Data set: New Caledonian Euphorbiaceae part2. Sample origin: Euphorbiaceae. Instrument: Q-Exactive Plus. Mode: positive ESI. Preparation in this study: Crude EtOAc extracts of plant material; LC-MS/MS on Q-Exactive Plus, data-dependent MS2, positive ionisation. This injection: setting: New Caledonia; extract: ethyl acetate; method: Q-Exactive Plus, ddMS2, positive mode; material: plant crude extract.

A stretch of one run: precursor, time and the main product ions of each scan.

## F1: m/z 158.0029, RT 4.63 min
158.0028  20
153.9557  23
148.0184  20
146.9612  43
135.9453  68
133.9745  41
130.0077  24
128.9508  129
125.0026  999
117.9596  88
115.9642  230
107.9506  21
106.9922  996
102.0916  36
97.0079  324
92.9485  24
90.9480  27
78.9975  192
76.9335  33
74.9380  87
72.9377  21
55.9351  109

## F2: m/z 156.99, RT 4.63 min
156.9905  14
148.0183  12
144.9657  12
133.9745  172
133.9503  17
130.0081  14
126.9554  28
125.0025  617
116.9726  21
115.9642  999
114.9660  20
113.9637  25
110.0715  22
106.9922  560
97.0079  194
92.9484  106
78.9975  104
74.9381  335
73.9382  14
72.9376  34
63.0027  12
53.9398  18

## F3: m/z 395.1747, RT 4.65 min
395.1728  13
312.1186  38
311.1165  532
301.1100  14
294.0904  19
293.1083  12
199.1484  12
185.1326  19
182.1535  163
171.1169  12
157.1014  15
147.1168  11
107.0857  19
99.1001  20
98.0967  999
96.0811  12
95.0858  15
93.0701  12
85.0652  17
81.0703  11
69.0703  11
57.0706  20

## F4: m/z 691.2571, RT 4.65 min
691.2566  999
134.0968  28
119.0860  43
70.9077  32
64.0171  485

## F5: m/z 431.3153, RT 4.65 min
431.3167  999
291.1951  262
231.1746  61
195.1376  59
177.1269  144
173.1325  170
163.1481  152
159.1167  135
149.1324  131
149.0963  187
147.1168  110
145.1009  67
135.1167  141
135.0807  65
133.1009  125
121.1014  232
119.0854  107
109.1013  187
107.0857  179
95.0858  303
93.0702  65
81.0703  119

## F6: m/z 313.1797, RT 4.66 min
295.1681  31
267.1725  56
266.1622  49
251.1426  64
240.1464  241
239.1428  999
225.1264  128
224.1181  59
223.1115  101
213.1278  88
212.1162  58
211.1112  133
198.1003  98
197.0963  386
195.0798  32
185.0958  76
183.0800  72
171.1167  74
171.0803  33
161.0961  146
147.0804  134
69.0705  58

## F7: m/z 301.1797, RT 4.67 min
301.1795  999
283.1693  14
255.2108  21
241.1591  16
227.1434  19
215.1065  39
213.1269  16
201.1272  16
199.1115  86
189.0909  40
175.1116  79
151.1116  16
149.0964  17
149.0596  111
137.0960  16
133.1011  20
119.0855  24
109.1014  33
107.0858  16
97.0652  31
95.0858  16
83.0497  19

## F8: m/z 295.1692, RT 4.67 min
295.1692  461
277.1573  412
262.1349  584
251.1429  462
237.1268  361
235.1115  408
225.1271  332
223.1110  471
211.1115  999
209.0964  367
197.0961  578
185.0964  342
171.0803  324
145.0647  283
111.0807  308
109.1012  227
95.0859  471
83.0859  221
83.0497  232
69.0704  302
67.0547  228
55.0549  211

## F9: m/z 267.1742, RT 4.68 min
267.1740  794
252.1505  91
239.1431  67
225.1269  256
212.1171  72
211.1117  601
207.1166  49
199.1116  78
198.1015  49
197.0962  350
193.1016  53
185.0962  361
183.1164  49
183.0805  62
173.0960  80
171.0805  60
147.0805  146
95.0859  999
93.0700  52
83.0859  92
69.0705  141
67.0549  102

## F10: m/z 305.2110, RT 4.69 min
243.2103  387
241.1947  776
215.1425  480
188.1557  483
187.1481  944
185.1322  455
173.1326  999
173.0961  470
171.1169  530
161.1325  474
159.1169  439
147.1169  378
145.1011  868
135.1169  652
133.1013  404
121.1013  549
119.0857  755
109.1018  407
107.0858  750
95.0860  725
81.0705  480
69.0705  455

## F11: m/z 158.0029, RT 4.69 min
158.0027  21
153.9559  23
148.0183  19
146.9613  36
135.9453  63
133.9746  44
130.0081  23
128.9508  129
125.0026  999
117.9597  87
115.9643  228
107.9506  20
106.9922  941
102.0917  37
97.0080  327
92.9484  27
90.9481  23
78.9975  178
76.9335  30
74.9381  90
63.9651  21
55.9351  100

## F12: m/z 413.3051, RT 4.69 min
205.1590  420
191.1434  379
189.1273  453
177.1271  572
175.1482  411
173.1329  627
163.1120  376
161.1320  808
159.1169  752
149.1320  536
147.1167  967
145.1007  511
135.1169  845
133.1010  812
121.1013  950
119.0854  586
109.1014  596
107.0860  795
105.0700  371
95.0859  999
93.0702  422
81.0703  517

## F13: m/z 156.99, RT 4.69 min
156.9904  12
148.0185  14
142.0777  18
133.9746  178
133.9505  17
130.0081  14
126.9556  35
125.0026  652
116.9726  18
115.9642  999
114.9655  24
113.9639  21
110.0715  25
106.9922  594
97.0079  210
92.9485  104
78.9975  123
74.9381  339
72.9376  23
63.0028  12
61.0113  12
53.9398  20

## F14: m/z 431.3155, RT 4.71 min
395.2926  376
249.1852  290
207.1378  335
205.1587  333
177.1270  374
175.1481  401
173.1323  562
163.1119  391
161.1324  999
159.1168  769
149.1325  452
147.1169  813
145.1012  309
135.1168  807
133.1014  623
121.1013  691
119.0855  677
109.1014  696
107.0857  513
95.0859  766
93.0702  314
81.0703  435

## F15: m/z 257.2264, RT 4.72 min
257.2263  203
201.1636  66
187.1481  116
173.1326  174
161.1324  255
159.1168  58
147.1168  88
145.1012  72
135.1169  77
133.1013  93
131.0856  63
123.1171  61
121.1013  103
119.0857  173
109.1015  101
107.0859  186
105.0702  147
95.0859  138
93.0703  498
81.0704  999
69.0705  79
67.0549  100

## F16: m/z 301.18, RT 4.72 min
301.1805  999
255.2102  73
241.1949  167
241.1587  99
199.1484  57
199.1118  327
185.1326  79
175.1118  87
173.1321  59
171.1170  135
159.1169  85
157.1010  72
149.0596  95
145.1013  96
135.1170  63
133.1013  90
121.1014  89
119.0858  93
109.1017  75
107.0859  108
95.0860  102
81.0706  66

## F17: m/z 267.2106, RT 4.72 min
267.2108  999
225.1638  178
212.1557  136
211.1483  309
197.1326  349
187.1483  119
185.1326  112
183.1169  207
173.1327  141
171.1169  153
169.1013  150
159.1169  206
157.1012  112
145.1013  195
133.1013  105
131.0857  175
121.1014  103
119.0858  173
109.1016  98
107.0859  117
95.0860  133
81.0704  105

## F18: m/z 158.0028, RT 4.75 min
158.0030  24
153.9558  21
146.9612  36
142.0779  19
135.9454  62
133.9748  42
130.0081  22
128.9509  115
125.0027  999
117.9597  102
115.9643  236
106.9923  907
102.0917  37
97.0080  320
92.9485  29
90.9481  22
78.9976  174
76.9336  30
74.9381  94
63.9512  22
63.0029  21
55.9351  105

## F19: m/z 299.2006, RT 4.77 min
299.2001  205
281.1906  71
257.1902  76
253.1942  54
229.1956  39
218.1255  69
217.1222  999
211.1472  51
211.1122  46
201.1635  34
197.1327  51
189.1265  60
145.1013  34
135.1170  46
135.0805  36
133.1013  42
119.0858  37
109.1014  109
107.0857  59
95.0859  50
81.0703  35
69.0704  35

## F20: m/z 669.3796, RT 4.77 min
669.3770  288
518.3345  138
517.3309  999
342.1064  23
341.1018  280
191.0703  26
189.0546  153
147.1169  12
123.0440  13
95.0859  10

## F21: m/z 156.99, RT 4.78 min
156.9901  13
148.0183  11
142.0777  16
133.9746  187
133.9501  12
130.0079  15
126.9554  22
125.0026  571
116.9727  22
115.9642  999
114.9658  17
113.9641  23
110.0713  19
106.9922  501
97.0079  182
92.9485  96
78.9975  95
74.9381  300
72.9378  27
64.0197  14
64.0158  16
53.9397  16

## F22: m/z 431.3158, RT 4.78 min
431.3184  618
277.1779  433
231.1736  344
203.1427  349
195.1373  391
191.1434  381
177.1274  482
173.1323  387
159.1166  482
149.0963  426
147.1167  473
135.1170  638
135.0809  379
133.1013  581
123.1169  612
121.1014  931
119.0858  375
111.0805  551
109.1015  999
107.0856  482
95.0858  777
81.0704  405

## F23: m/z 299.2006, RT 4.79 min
299.2008  145
281.1893  52
257.1893  63
253.1943  66
229.1948  37
218.1256  280
217.1221  999
211.1479  45
201.1636  39
197.1324  43
189.1274  65
183.1169  44
159.1166  43
147.1168  63
145.1010  42
135.1167  54
119.0854  48
109.1012  111
107.0857  63
95.0858  58
81.0703  43
69.0704  49

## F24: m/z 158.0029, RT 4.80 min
158.0026  22
153.9559  17
146.9613  32
135.9699  18
135.9453  55
133.9746  46
130.0079  21
128.9507  112
125.0026  999
117.9596  119
115.9642  280
107.9508  20
106.9922  965
102.0917  35
97.0079  305
92.9484  30
90.9481  25
78.9975  195
76.9335  40
74.9380  99
63.0028  17
55.9351  110

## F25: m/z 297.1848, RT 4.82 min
297.1847  965
279.1742  498
255.1376  159
239.1420  125
237.1272  254
225.1274  98
223.1116  355
213.1276  315
211.1116  767
199.1116  999
197.0960  498
185.0959  753
173.0958  307
161.0959  309
159.0804  428
147.0803  138
113.0965  106
111.0807  306
109.1015  97
95.0859  344
81.0705  133
69.0705  140

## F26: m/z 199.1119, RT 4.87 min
199.1117  999
185.0912  61
184.0883  852
181.1010  115
171.1167  270
171.0808  55
169.0648  27
166.0778  43
158.0729  31
158.0028  33
157.1015  71
157.0647  16
156.0934  233
155.0855  88
146.9614  28
143.0856  124
135.9451  27
129.0701  31
128.9508  73
125.0028  98
106.9924  89
74.0970  80

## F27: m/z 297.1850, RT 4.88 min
297.1844  467
279.1738  614
253.1583  212
250.1354  205
239.1430  200
237.1270  357
225.1270  399
223.1120  235
213.1270  999
211.1114  636
203.0699  259
199.1115  648
197.0963  207
187.1114  237
185.0960  532
173.0959  608
161.0956  259
149.0958  238
147.0803  870
111.0807  276
95.0858  505
69.0705  380

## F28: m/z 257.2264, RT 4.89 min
257.2261  999
201.1636  417
187.1480  143
175.1480  450
173.1325  49
163.1479  92
161.1323  278
149.1324  230
147.1167  228
135.1168  285
133.1012  119
123.1169  96
121.1013  138
119.0857  111
109.1014  312
107.0858  163
105.0701  135
95.0859  380
93.0702  95
81.0704  248
69.0705  45
67.0548  63

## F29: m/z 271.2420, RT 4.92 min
271.2417  999
215.1793  362
201.1634  221
189.1635  474
175.1481  596
163.1483  229
161.1325  550
149.1323  323
147.1163  318
135.1168  305
133.1011  299
123.1167  271
121.1014  292
119.0858  325
109.1016  493
107.0858  380
105.0702  357
95.0859  765
93.0703  251
81.0704  710
69.0705  208
63.9563  268

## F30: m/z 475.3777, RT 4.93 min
475.3779  729
203.1792  308
203.1430  393
189.1635  340
187.1478  352
177.1633  377
175.1478  305
173.1323  270
161.1322  414
159.1164  281
149.1326  362
149.0960  277
147.1167  447
135.1167  573
133.1012  525
123.1169  390
121.1013  875
119.0856  309
109.1014  999
107.0858  589
95.0859  657
81.0703  268

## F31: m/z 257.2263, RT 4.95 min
257.2261  999
201.1638  334
187.1480  97
175.1481  370
163.1478  76
161.1325  272
159.1171  45
149.1324  192
147.1168  221
135.1169  279
133.1013  102
123.1170  106
121.1014  129
119.0856  99
109.1015  281
107.0858  120
105.0702  114
95.0859  338
93.0703  76
81.0704  205
69.0704  40
67.0549  42

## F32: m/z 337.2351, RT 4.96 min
337.2336  999
243.1071  112
159.1145  68
144.9864  61
123.1173  90
109.1013  87
107.0855  63
93.0702  61
81.0705  105
61.0656  63

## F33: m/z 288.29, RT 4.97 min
270.2777  267
269.2260  244
252.2684  584
226.2526  872
212.2372  452
147.1169  435
136.1202  211
135.1169  930
133.1012  423
131.0856  234
119.0856  338
109.1014  354
107.0858  472
105.0702  509
95.0859  406
93.0703  326
83.0860  218
81.0704  387
74.0606  999
69.0705  303
58.0658  240
55.0549  231

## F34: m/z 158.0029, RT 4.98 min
158.0030  21
148.0185  22
146.9613  31
135.9701  26
135.9453  51
133.9747  56
130.0079  21
128.9508  106
125.0026  999
117.9597  126
115.9643  315
107.9506  17
106.9922  930
102.0917  36
97.0080  320
92.9486  40
90.9482  20
78.9975  186
76.9335  41
74.9381  121
63.0028  17
55.9351  76

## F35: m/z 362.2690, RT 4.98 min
317.2119  71
300.2039  87
299.2004  908
271.2055  352
255.2106  758
254.1982  71
253.1949  999
229.1221  78
225.1635  79
213.1639  80
211.1480  69
203.1064  157
199.1481  287
197.1328  70
185.1324  440
183.1170  182
171.1168  106
159.1169  170
157.1009  115
149.1326  71
131.0859  69
95.0859  166

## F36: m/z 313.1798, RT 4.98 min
313.1795  32
268.1775  88
267.1741  999
241.1581  37
227.1423  30
225.1269  62
217.0859  105
214.1311  52
213.1272  561
211.1114  130
201.1273  100
199.1116  118
198.1018  73
197.0961  609
189.0911  74
187.1118  45
185.0960  140
173.0960  286
171.0803  138
161.0961  47
147.0803  41
95.0859  169

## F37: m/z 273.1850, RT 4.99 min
273.1852  91
255.1743  249
215.1430  125
213.1276  102
201.1275  142
199.1117  206
189.1274  130
189.0907  65
188.1151  62
187.1118  999
185.0961  514
175.1118  125
173.0962  212
171.0806  92
161.0961  395
159.0805  99
147.0805  340
121.0651  128
95.0858  64
85.0653  90
83.0860  178
55.0550  121

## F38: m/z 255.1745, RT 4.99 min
255.1741  743
227.1427  132
226.1353  200
213.1275  450
199.1118  784
187.1118  80
186.0996  79
185.1317  129
185.0962  999
173.0962  242
171.0806  294
161.0962  393
159.0805  178
147.0805  498
135.0806  94
121.0651  163
109.1016  237
95.0860  330
83.0861  89
81.0704  105
69.0706  84
55.0550  96

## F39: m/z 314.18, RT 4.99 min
268.1776  496
267.1741  999
241.1586  204
225.1272  76
217.0860  139
214.1312  243
213.1273  647
212.1160  74
211.1115  160
201.1274  111
199.1117  270
198.1000  247
197.0960  732
189.0909  91
187.1119  57
185.0961  188
174.0996  102
173.0960  407
171.0806  155
161.0961  51
147.0803  74
95.0859  273

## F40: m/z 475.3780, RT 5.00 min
475.3791  999
217.1590  227
205.1578  200
203.1798  202
203.1432  238
189.1642  337
187.1480  352
175.1481  254
163.1482  255
161.1327  302
149.1327  335
149.0960  258
147.1167  363
135.1170  535
133.1015  382
123.1172  294
121.1015  636
119.0857  338
109.1016  886
107.0861  484
95.0860  711
81.0705  251

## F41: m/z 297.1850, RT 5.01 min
297.1846  481
279.1741  571
253.1584  258
250.1351  215
239.1426  260
237.1270  348
225.1274  382
223.1114  216
213.1273  886
211.1118  545
199.1117  524
197.0961  235
187.1118  243
185.0960  411
173.0962  595
171.0806  321
161.0963  253
147.0805  999
111.0807  304
109.1017  218
95.0859  250
69.0705  349

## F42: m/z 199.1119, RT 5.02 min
199.1117  999
185.0925  50
184.0882  816
183.0802  20
181.1010  112
171.1168  248
171.0803  82
169.0649  34
166.0776  55
165.0697  10
158.0724  46
157.1011  76
157.0650  19
156.0934  210
155.0856  71
143.0855  129
128.9512  32
125.0027  54
106.9922  37
74.0970  60
69.0703  10
69.0340  20

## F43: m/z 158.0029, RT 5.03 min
148.0182  21
146.9611  34
135.9700  20
135.9453  46
133.9746  62
130.0079  21
128.9507  96
125.0026  999
117.9597  134
115.9643  320
107.9506  17
106.9922  914
102.0917  48
97.0079  325
92.9484  38
90.9481  19
78.9975  174
76.9335  46
74.9381  120
72.9378  17
63.0028  17
55.9351  70

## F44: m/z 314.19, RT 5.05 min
314.1868  57
281.1533  54
269.1893  57
268.2635  143
253.1585  49
242.1625  89
241.1585  999
227.1418  102
227.1072  78
218.8684  54
214.1346  181
213.1272  180
200.1162  64
199.1116  758
197.0962  93
187.1116  61
185.0963  196
173.0956  77
171.0804  48
160.0883  52
147.0803  80
95.0858  54

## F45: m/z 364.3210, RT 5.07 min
364.3207  303
273.2618  26
272.2581  376
257.2661  25
256.2633  551
254.2477  34
242.2477  109
212.2379  23
118.0863  49
102.0915  51
95.0860  12
91.0547  999
89.0601  15
88.0762  79
86.0605  28
85.1015  11
71.0859  12
69.0703  13
65.9132  23
57.0705  30

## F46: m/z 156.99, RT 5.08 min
156.9908  13
148.0183  10
142.0778  15
133.9746  180
130.0081  13
126.9554  14
125.0026  450
116.9726  19
115.9643  999
114.9648  13
113.9640  16
110.0718  15
106.9922  379
97.0080  154
92.9485  97
78.9975  68
74.9381  308
72.9377  16

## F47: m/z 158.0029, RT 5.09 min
158.0028  18
148.0182  22
146.9615  29
135.9701  21
135.9454  46
133.9746  51
130.0079  21
128.9509  99
125.0026  999
117.9597  128
115.9643  300
106.9922  871
102.0916  43
97.0080  306
94.9438  16
92.9485  36
90.9481  22
78.9975  173
76.9335  38
74.9381  111
63.0028  18
55.9351  78

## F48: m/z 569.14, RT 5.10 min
569.1346  999
553.1070  66
552.1006  66
537.1077  25
536.1094  93
527.1248  56
526.1207  138
436.0757  92
419.0661  177
418.0634  561
417.0594  224
402.1043  131
401.1004  59
393.0864  80
392.0840  372
391.0802  167
350.0723  92
349.0714  66
168.0373  44
167.0339  124
135.0442  132
63.9309  188

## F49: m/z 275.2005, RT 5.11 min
275.2003  999
159.1167  312
147.1167  582
145.1011  346
133.1011  647
131.0853  324
121.1014  261
121.0651  185
119.0857  500
109.1013  227
109.0649  234
107.0855  332
105.0700  574
95.0859  416
93.0701  449
91.0546  327
83.0494  213
81.0703  474
79.0545  222
69.0704  310
67.0548  269
55.0549  212

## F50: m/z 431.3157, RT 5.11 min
413.3032  91
205.1585  133
191.1434  139
187.1482  74
177.1276  119
173.1323  75
159.1158  86
151.1118  79
150.0996  81
149.1323  125
149.0960  999
147.1168  148
135.1161  155
135.0802  75
133.1009  96
121.1014  306
119.0856  81
109.1015  135
107.0856  118
95.0859  210
93.0702  105
81.0703  106

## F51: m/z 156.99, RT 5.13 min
156.9905  11
142.0775  14
133.9746  176
130.0078  11
126.9555  14
125.0026  475
116.9725  21
115.9642  999
114.9659  13
113.9638  15
110.0715  21
106.9922  408
102.0915  11
97.0079  153
92.9485  100
78.9975  82
74.9380  319
72.9377  13
53.9398  11

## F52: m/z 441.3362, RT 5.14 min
215.1433  149
199.1477  131
191.1791  131
175.1483  142
159.1165  138
149.1323  180
147.1166  168
145.1011  133
137.1324  803
135.1168  307
133.1011  201
123.1170  441
121.1012  295
119.0854  183
109.1015  520
107.0858  257
95.0859  999
93.0703  138
83.0859  142
81.0704  707
69.0704  160
63.9402  228

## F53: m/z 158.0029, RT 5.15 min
158.0029  23
148.0185  24
146.9613  30
135.9699  24
135.9452  43
133.9746  64
130.0080  22
128.9508  93
125.0026  999
117.9596  146
115.9642  372
106.9922  877
102.0916  49
97.0079  305
94.9438  17
92.9485  39
78.9975  162
76.9335  47
74.9381  138
63.9957  19
63.0027  17
55.9351  71

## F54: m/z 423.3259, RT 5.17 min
377.3203  527
213.1634  314
189.1635  316
187.1480  760
185.1323  366
173.1323  397
161.1324  424
159.1168  388
149.1324  336
147.1167  389
145.1010  303
135.1168  430
133.1012  535
123.1170  558
121.1014  491
119.0857  449
109.1014  814
107.0858  432
105.0701  391
95.0859  999
81.0704  507
69.0705  301

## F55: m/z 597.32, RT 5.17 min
533.2791  53
532.2651  125
531.2619  999
515.2320  89
514.2529  108
513.2506  669
499.2299  17
498.2259  222
497.2192  438
479.2496  42
478.2479  136
477.2422  36
467.2451  16
462.2142  13
323.0789  66
311.0775  78
116.9722  36

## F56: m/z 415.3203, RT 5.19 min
415.3254  508
201.1635  394
189.1636  496
187.1483  486
177.1272  302
175.1482  373
173.1321  365
161.1322  361
159.1165  412
151.1118  950
149.1330  378
147.1170  647
135.1169  780
133.1013  687
123.1170  350
121.1013  718
119.0857  999
109.1016  743
107.0860  738
95.0859  879
93.0701  363
81.0705  440

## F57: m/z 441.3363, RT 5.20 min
227.1796  114
215.1433  223
199.1485  122
187.1478  149
173.1328  115
161.1328  124
159.1169  101
149.1328  106
137.1324  979
135.1168  152
133.1014  125
123.1169  527
121.1016  155
109.1014  448
107.0858  108
95.0859  999
85.0652  100
83.0861  131
81.0704  719
69.0704  202
63.9628  292
57.0705  103

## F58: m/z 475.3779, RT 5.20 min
457.3668  41
439.3562  39
205.1581  54
163.1481  39
161.1326  52
151.1112  67
150.0997  50
149.1323  80
149.0961  999
147.1167  74
137.1326  39
135.1168  73
133.1013  68
123.1168  83
121.1014  205
119.0857  69
109.1013  85
107.0857  75
105.0705  38
95.0860  117
93.0702  62
81.0702  66

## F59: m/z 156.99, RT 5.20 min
156.9911  13
142.0780  15
133.9746  162
130.0082  12
126.9556  15
125.0026  463
116.9724  21
115.9643  999
114.9657  11
113.9638  13
110.0715  19
106.9922  398
102.0917  12
97.0080  145
92.9485  95
78.9975  77
74.9381  298
72.9377  16

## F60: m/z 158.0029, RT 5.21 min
158.0029  21
153.9561  20
148.0184  19
146.9613  35
135.9699  23
135.9454  47
133.9747  57
130.0079  24
128.9509  99
125.0027  999
117.9597  153
115.9643  358
106.9923  893
102.0917  52
97.0080  327
94.9439  18
92.9485  36
78.9975  177
76.9335  51
74.9381  134
63.9975  22
55.9351  83
